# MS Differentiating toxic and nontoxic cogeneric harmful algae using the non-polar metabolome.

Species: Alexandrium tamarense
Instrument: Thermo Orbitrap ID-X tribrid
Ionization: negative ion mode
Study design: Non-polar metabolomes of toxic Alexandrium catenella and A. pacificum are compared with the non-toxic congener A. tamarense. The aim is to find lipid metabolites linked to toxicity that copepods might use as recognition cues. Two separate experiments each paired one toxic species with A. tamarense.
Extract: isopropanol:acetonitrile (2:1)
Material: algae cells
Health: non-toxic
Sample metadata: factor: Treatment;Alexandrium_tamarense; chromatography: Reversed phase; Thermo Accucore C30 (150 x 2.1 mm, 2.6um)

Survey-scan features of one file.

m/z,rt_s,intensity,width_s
420.251,65,1.7e6,9
1113.708,65,7.1e5,11
174.956,65,5.8e5,15
293.176,67,8.2e5,8
269.130,69,5.6e5,7
499.172,71,6.9e5,8
431.184,72,1.4e6,9
717.334,73,5.4e6,9
709.321,76,9.4e5,8
265.148,78,1.8e6,9
208.098,78,5.5e5,7
562.956,78,7.5e5,8
298.156,78,7.3e5,9
787.337,78,4.8e5,8
719.349,79,1.9e7,9
297.153,81,4.3e6,9
985.517,81,1.9e6,21
545.254,82,2.0e6,8
527.254,83,1.0e6,10
536.345,84,5.0e5,9
555.280,85,2.7e7,8
623.268,85,1.8e6,8
669.258,85,1.7e6,8
509.277,85,5.5e5,8
293.213,86,1.1e6,8
821.452,87,7.7e5,4
671.274,89,1.1e6,7
612.953,89,7.0e5,9
478.272,90,2.1e6,9
309.174,90,5.3e5,7
311.169,90,1.0e7,10
745.365,90,9.7e5,8
559.302,90,8.5e5,8
823.467,92,6.6e5,7
289.181,92,6.2e5,7
557.296,93,1.7e7,8
547.269,93,1.1e6,8
625.284,93,1.9e6,7
506.334,94,1.2e7,8
343.227,97,6.6e5,9
546.345,99,7.7e5,3
326.187,100,7.3e5,3
662.950,101,1.7e6,5
674.352,101,7.1e5,10
606.364,103,1.0e8,8
448.261,103,9.4e6,7
1167.732,103,6.0e6,6
546.345,103,1.3e6,6
596.336,103,1.2e6,8
1729.099,103,5.8e5,6
583.312,104,2.4e6,7
365.248,104,1.5e6,7
886.551,104,8.6e5,6
325.184,105,7.9e6,8
666.386,106,1.3e6,5
577.301,107,9.4e5,5
509.298,108,1.7e6,6
691.349,108,4.7e5,9
608.380,110,7.8e5,6
383.259,110,6.4e5,7
685.179,111,1.9e6,6
564.375,111,1.2e6,6
555.284,111,1.0e6,6
712.947,112,8.7e5,9
340.203,113,1.7e6,2
158.975,113,1.6e6,12
609.328,114,6.2e5,6
427.286,115,6.0e6,5
767.493,115,7.3e5,4
711.399,116,5.3e6,6
963.386,116,1.2e6,3
337.205,116,1.1e6,5
307.195,116,6.9e5,6
737.172,116,4.6e5,5
339.199,117,2.0e7,5
821.436,117,4.8e6,8
897.372,117,6.8e5,3
669.184,117,1.1e7,6
341.212,117,1.6e6,4
273.187,118,7.6e5,4
1158.552,118,5.1e5,3
367.228,119,2.4e6,4
381.243,119,1.3e6,4
509.290,120,7.5e5,5
534.366,120,5.6e7,4
1023.732,120,2.0e6,3
474.344,120,1.4e6,4
1164.721,120,1.1e6,4
524.337,120,5.5e5,5
762.944,121,1.4e6,7
709.384,122,2.5e6,6
720.400,122,7.4e5,3
333.220,122,6.8e5,4
594.385,122,6.1e5,5
505.303,123,7.5e5,4
863.483,123,6.7e5,7
789.331,125,1.0e6,3
683.199,125,1.0e6,4
675.354,125,8.3e6,6
473.283,125,7.5e6,4
655.205,125,1.6e6,4
639.173,126,6.6e6,4
685.179,126,2.9e6,4
699.194,126,9.8e5,5
321.210,126,7.1e5,3
790.511,126,5.6e5,4
351.221,126,5.0e5,3
879.478,127,9.9e5,8
611.470,127,9.1e5,3
497.328,127,5.7e5,4
685.215,127,6.6e5,3
847.488,128,2.4e6,6
859.451,128,5.4e5,7
812.941,128,1.5e6,6
854.543,128,6.8e5,4
397.275,129,1.8e7,3
833.437,129,9.8e5,5
684.433,129,7.1e5,4
835.452,130,3.8e7,4
861.468,130,1.9e6,7
747.868,130,9.0e5,6
170.833,130,8.9e5,4
197.808,130,5.6e5,3
172.830,130,5.5e5,4
681.296,130,6.9e5,4
537.329,131,1.1e6,4
653.189,132,5.9e6,4
1007.523,132,2.5e6,7
989.512,132,1.5e6,4
747.367,132,9.7e5,6
849.468,132,1.2e6,6
739.431,132,4.8e5,8
991.528,133,3.0e6,9
667.168,133,2.2e6,4
369.207,133,1.4e6,3
560.380,133,5.2e5,4
686.427,133,9.1e6,3
489.278,133,1.2e6,3
881.449,133,4.8e5,3
862.938,134,2.7e6,4
803.426,134,1.2e6,3
707.388,134,6.1e5,3
816.512,134,1.9e6,3
711.231,134,1.2e6,4
699.195,134,4.9e5,4
818.543,135,8.2e5,3
843.454,135,2.5e6,7
703.145,135,1.7e6,4
825.443,135,1.3e6,4
914.564,136,3.8e6,4
882.574,136,1.1e6,3
720.490,136,1.0e6,4
784.522,137,1.5e6,3
827.459,138,3.3e6,8
845.470,138,3.2e6,6
829.475,138,3.3e6,8
816.527,138,4.9e5,4
562.395,139,4.7e6,4
327.127,139,6.0e5,3
741.354,139,5.8e5,3
327.233,139,3.8e6,3
365.248,139,2.2e6,3
427.158,139,2.0e6,4
962.932,139,1.2e6,4
425.306,139,1.0e6,3
1019.559,139,9.6e5,7
447.297,139,8.8e5,3
1035.554,139,7.3e5,6
655.473,139,4.7e5,3
863.483,140,5.9e6,9
912.935,140,1.4e6,9
352.285,140,5.5e5,3
894.541,141,6.4e5,7
1037.567,141,1.1e6,2
913.561,142,1.7e6,3
1002.616,142,6.9e5,3
871.485,142,5.4e5,8
367.264,143,1.4e7,3
923.589,143,4.8e6,4
729.365,143,2.9e7,3
732.366,143,3.9e6,3
853.477,143,1.1e6,5
891.515,143,8.2e5,7
667.533,144,7.1e7,4
942.595,144,7.1e6,4
429.195,144,3.7e6,5
953.509,144,2.2e6,5
365.246,144,1.8e6,4
724.459,144,1.1e6,4
939.536,144,1.1e6,8
757.420,144,9.2e5,3
847.488,144,4.8e5,4
666.536,144,1.6e7,4
693.389,144,7.1e6,3
842.491,144,1.1e6,3
457.317,144,5.9e5,3
375.275,145,2.0e6,4
313.239,145,8.7e5,3
873.501,145,7.9e5,5
855.490,145,7.1e5,7
844.543,145,6.4e6,4
1012.929,145,1.4e6,5
812.516,145,5.4e5,2
158.975,146,4.9e6,10
379.158,146,1.1e6,3
857.506,146,8.0e5,4
159.975,146,5.9e5,9
810.501,146,1.3e6,3
913.561,146,1.2e6,3
949.537,146,1.0e6,3
959.566,146,8.2e5,3
811.489,147,1.5e6,3
962.932,147,1.3e6,5
746.470,147,6.9e5,3
1073.544,148,5.5e5,2
825.443,148,5.2e5,4
932.590,149,8.4e5,7
948.585,149,5.5e5,7
701.402,149,5.3e5,4
841.580,149,4.7e5,4
808.477,150,8.4e5,4
845.472,150,5.6e5,4
832.558,150,6.7e5,6
765.435,151,3.0e6,3
1062.926,151,6.4e5,8
808.501,152,6.8e5,3
915.576,153,1.5e6,4
855.595,153,6.0e5,4
1075.559,153,5.5e5,3
772.454,153,5.0e5,4
839.564,153,7.2e5,4
695.404,154,6.6e6,3
783.436,155,3.5e6,3
1041.505,155,1.7e6,4
949.518,155,6.9e5,3
1087.495,155,6.2e5,3
973.516,155,7.9e7,3
757.420,155,8.8e6,3
1902.037,155,9.7e5,3
963.489,155,9.6e5,3
1112.923,157,5.1e5,3
870.523,158,1.7e6,3
385.343,158,1.4e6,3
459.363,158,1.2e6,4
963.534,158,1.6e6,3
698.467,158,1.6e6,3
355.158,158,5.7e5,2
1043.520,159,1.9e6,7
664.479,159,6.7e5,3
1089.511,159,1.2e6,5
975.531,160,2.7e8,5
1906.068,160,5.2e6,4
965.505,160,2.5e6,5
1860.062,160,2.0e6,4
929.528,160,1.2e6,4
759.436,160,3.3e7,4
1689.973,160,9.1e5,4
883.468,161,8.9e5,3
158.975,164,3.3e6,3
1022.658,164,9.2e5,3
381.174,164,5.9e5,2
774.516,164,4.7e5,2
723.595,164,1.4e7,2
722.599,164,3.5e6,2
403.307,164,1.8e6,3
393.278,164,1.1e6,2
457.227,164,1.1e6,2
836.509,164,7.8e5,3
876.585,164,4.8e5,7
799.465,165,3.5e6,3
407.296,165,3.1e6,3
443.368,165,7.0e5,3
699.423,165,6.6e5,4
1131.753,165,6.5e5,2
785.452,165,6.5e5,3
1741.999,165,5.9e5,2
738.457,165,4.9e5,3
801.436,165,4.6e6,4
885.483,165,1.2e6,4
787.464,165,6.6e5,4
828.453,166,1.4e6,4
1173.762,166,1.1e6,3
1531.926,166,4.8e5,4
811.464,166,3.8e8,4
1577.930,166,1.2e7,4
814.472,166,1.1e7,4
925.442,166,3.3e6,5
765.459,166,1.1e6,3
1768.015,166,5.5e5,3
1001.548,167,6.7e6,4
735.436,167,6.6e5,4
879.452,169,6.9e6,4
657.412,169,1.2e6,4
977.549,169,1.3e6,3
961.605,169,7.9e5,4
860.590,169,6.1e5,7
862.548,170,1.5e6,3
715.418,170,6.3e5,3
801.481,170,3.1e6,4
806.452,171,5.2e5,5
1003.564,172,7.1e7,5
1772.047,172,3.5e6,4
830.470,172,1.3e6,6
767.474,172,8.8e5,4
813.480,172,3.5e8,4
1581.963,172,9.1e6,4
1962.130,172,6.2e5,3
1726.041,172,5.4e5,3
173.436,172,4.7e5,4
993.536,173,6.1e5,6
927.458,174,4.0e6,6
803.452,174,2.7e6,6
680.511,174,5.4e5,3
768.478,174,4.7e5,4
881.467,174,7.5e6,7
681.412,174,3.7e6,4
1015.564,174,1.0e6,4
580.339,174,6.1e5,3
911.499,174,5.4e5,4
1071.552,175,5.8e5,7
1027.564,175,4.7e5,3
625.385,175,8.3e5,4
637.386,175,6.2e5,4
761.452,176,1.4e6,4
787.468,176,8.9e5,3
487.395,176,7.0e5,3
864.563,176,3.7e6,4
979.564,176,2.3e6,3
413.375,177,3.6e6,4
158.975,177,1.2e6,4
823.569,177,6.5e5,4
806.564,178,9.1e5,3
815.495,179,5.3e6,3
1255.670,179,8.3e5,4
665.417,179,5.4e5,3
907.483,179,3.1e6,3
953.473,179,1.1e6,3
829.468,180,1.2e6,4
839.495,180,1.1e8,4
1633.992,180,1.8e6,3
564.344,180,1.5e6,3
1631.981,180,7.4e5,3
837.483,181,2.1e7,4
1029.580,181,1.2e6,4
1732.013,181,5.2e5,3
937.514,181,1.8e7,4
851.495,181,1.1e6,4
737.452,182,1.7e6,4
976.616,183,1.5e7,4
811.467,183,9.4e5,4
837.585,184,9.4e5,4
1005.580,184,5.0e5,5
890.579,185,4.9e6,3
815.496,185,4.1e6,4
1093.617,185,2.6e6,4
802.548,185,5.3e5,3
816.481,185,8.3e5,3
704.495,185,6.3e5,3
746.543,186,9.1e6,4
678.495,186,1.1e6,3
682.526,186,1.0e6,3
831.483,186,8.0e5,5
955.489,186,8.0e5,4
841.511,187,1.1e8,4
876.584,187,1.8e7,4
909.499,187,7.2e6,4
1638.025,187,1.3e6,3
1673.099,187,8.6e5,4
790.548,187,5.4e5,4
866.579,188,3.4e6,4
853.511,188,1.3e6,4
939.530,190,7.6e5,4
813.483,190,4.7e6,4
865.511,190,1.9e6,3
766.547,190,9.2e5,3
693.418,190,6.1e5,3
649.411,190,5.1e5,3
763.467,191,4.3e7,3
195.811,191,1.1e6,2
831.455,191,5.6e5,3
1535.981,191,4.7e5,2
817.511,192,2.2e7,3
885.499,192,6.3e5,3
766.483,192,4.8e5,3
1043.602,193,1.1e6,4
765.480,193,5.5e5,3
1689.110,193,5.1e5,3
984.583,193,6.3e5,4
916.594,194,8.1e7,4
1788.192,194,2.4e6,3
906.567,194,4.8e5,4
837.516,195,1.7e6,4
931.564,195,8.9e5,4
1688.161,196,1.6e6,3
816.563,197,1.1e8,5
867.527,197,2.3e6,4
1588.129,198,3.9e6,4
806.536,198,5.9e5,5
811.465,198,4.7e5,3
884.551,200,8.0e5,6
